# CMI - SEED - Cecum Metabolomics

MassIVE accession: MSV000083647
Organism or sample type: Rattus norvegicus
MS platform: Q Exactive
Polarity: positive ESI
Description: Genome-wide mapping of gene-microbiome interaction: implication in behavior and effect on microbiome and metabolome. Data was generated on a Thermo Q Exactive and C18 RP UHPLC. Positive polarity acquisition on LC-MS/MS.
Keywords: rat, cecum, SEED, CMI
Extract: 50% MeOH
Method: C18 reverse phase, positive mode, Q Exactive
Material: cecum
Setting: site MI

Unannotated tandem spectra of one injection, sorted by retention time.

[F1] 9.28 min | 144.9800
62.9294;0.19
103.9555;0.13
120.9648;0.02
121.9660;1.00
144.9821;0.04

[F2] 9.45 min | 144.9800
62.9294;0.21
103.9554;0.16
120.9650;0.03
121.9661;1.00
144.9823;0.04

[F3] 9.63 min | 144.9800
62.9294;0.17
103.9554;0.12
120.9649;0.03
121.9660;1.00
144.9818;0.04

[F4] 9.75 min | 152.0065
68.0498;0.07
73.0386;0.07
77.9076;0.07
88.0042;1.00
89.0020;0.12
97.0092;0.64
100.0138;0.12
111.0202;0.08
115.9638;0.17
133.9746;0.12
138.8951;0.07
138.9795;0.10

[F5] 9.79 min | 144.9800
62.9294;0.16
103.9554;0.11
120.9648;0.04
121.9660;1.00
144.9824;0.02

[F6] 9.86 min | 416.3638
84.9520;0.04
92.0834;0.04
122.1598;0.05
150.0672;0.23
151.0752;1.00
152.0809;0.08
191.1062;0.24
343.1643;0.04
416.3621;0.37

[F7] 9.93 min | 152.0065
68.0497;0.17
70.9582;0.18
72.9220;0.13
73.9198;0.12
88.0044;1.00
97.0096;0.33

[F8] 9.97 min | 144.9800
62.9294;0.17
103.9554;0.13
121.9660;1.00
144.9819;0.04

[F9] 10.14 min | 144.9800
62.9294;0.21
103.9553;0.13
121.9660;1.00
144.9819;0.02

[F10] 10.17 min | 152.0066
68.0500;0.14
88.0041;1.00
88.9141;0.15
135.0555;0.21

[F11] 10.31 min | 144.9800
62.9294;0.17
103.9554;0.12
121.9660;1.00
144.9819;0.06

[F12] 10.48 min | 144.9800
62.9294;0.19
103.9555;0.11
121.9660;1.00
144.9815;0.02

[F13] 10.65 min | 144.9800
62.9294;0.21
103.9552;0.15
120.9650;0.02
121.9660;1.00
144.9816;0.04

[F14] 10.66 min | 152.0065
54.0713;0.14
64.0966;0.16
88.0042;1.00
89.0020;0.26
92.9366;0.21
97.0095;0.34
111.0198;0.28
113.1048;0.20
129.9325;0.19
137.9294;0.23

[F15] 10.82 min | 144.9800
62.9294;0.19
103.9554;0.14
121.9660;1.00
144.9824;0.05

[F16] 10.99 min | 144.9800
62.9294;0.20
103.9555;0.15
121.9660;1.00

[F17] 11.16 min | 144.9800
62.9294;0.18
103.9556;0.12
121.9660;1.00
144.9821;0.04

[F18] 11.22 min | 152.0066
67.9783;0.14
88.0041;1.00
97.0095;0.26
100.0136;0.21
115.9641;0.18

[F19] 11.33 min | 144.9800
62.9294;0.19
91.9090;0.02
103.9555;0.12
121.9661;1.00
144.9825;0.02

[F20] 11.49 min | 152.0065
88.0040;1.00
97.0093;0.26
98.0070;0.19
111.0197;0.16

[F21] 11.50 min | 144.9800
60.9516;0.02
61.9875;0.02
62.9294;0.13
100.9444;0.02
103.9555;0.15
121.9660;1.00
144.9810;0.03

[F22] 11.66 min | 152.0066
87.9768;0.10
88.0042;1.00
97.0097;0.69
101.9688;0.10
138.9799;0.11

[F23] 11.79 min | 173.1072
132.0806;0.01
173.1068;1.00
